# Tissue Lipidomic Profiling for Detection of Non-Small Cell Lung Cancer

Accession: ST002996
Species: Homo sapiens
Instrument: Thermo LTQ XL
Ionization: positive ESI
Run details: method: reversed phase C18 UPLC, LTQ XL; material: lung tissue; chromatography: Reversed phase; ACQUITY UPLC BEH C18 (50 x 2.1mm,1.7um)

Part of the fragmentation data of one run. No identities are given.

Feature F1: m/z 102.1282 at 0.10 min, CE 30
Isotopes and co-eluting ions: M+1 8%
58.0661=0.02
60.0817=0.45
74.0972=0.04
102.1281=1.00

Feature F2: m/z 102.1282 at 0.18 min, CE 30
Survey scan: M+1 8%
58.0660=0.02
60.0817=0.44
74.0972=0.04
102.1281=1.00

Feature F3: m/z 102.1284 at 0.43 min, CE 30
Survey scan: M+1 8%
58.0660=0.02
60.0817=0.43
74.0971=0.05
102.1281=1.00

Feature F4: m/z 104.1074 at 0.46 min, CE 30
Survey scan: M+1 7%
58.0658=0.01
60.0816=0.14
104.1073=1.00

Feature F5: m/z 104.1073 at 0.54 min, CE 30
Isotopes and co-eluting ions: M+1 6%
58.0659=0.01
60.0816=0.14
104.1073=1.00

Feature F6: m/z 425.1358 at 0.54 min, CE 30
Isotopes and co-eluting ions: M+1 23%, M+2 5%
106.0464=0.07
300.0464=0.07
412.9670=0.07
425.1331=1.00

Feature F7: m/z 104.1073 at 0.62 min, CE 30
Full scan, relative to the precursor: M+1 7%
58.0659=0.01
60.0816=0.14
61.0849=0.01
104.1073=1.00

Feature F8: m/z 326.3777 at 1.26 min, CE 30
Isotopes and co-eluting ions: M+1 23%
74.0971=0.01
326.3777=1.00

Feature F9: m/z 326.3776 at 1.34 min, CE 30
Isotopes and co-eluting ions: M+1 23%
74.0971=0.01
326.3776=1.00

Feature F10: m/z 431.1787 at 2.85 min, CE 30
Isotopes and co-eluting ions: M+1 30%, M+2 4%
415.1503=0.01
416.1544=0.01
431.1784=1.00

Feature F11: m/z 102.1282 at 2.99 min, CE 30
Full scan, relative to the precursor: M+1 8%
58.0659=0.02
60.0816=0.45
74.0971=0.04
102.1281=1.00

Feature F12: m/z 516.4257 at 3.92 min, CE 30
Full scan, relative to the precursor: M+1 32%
87.0759=0.59
88.1125=1.00
97.8651=0.66
102.1278=0.88
133.0945=0.75
140.1168=0.65
186.0115=0.80
264.2396=0.72
392.2261=0.84
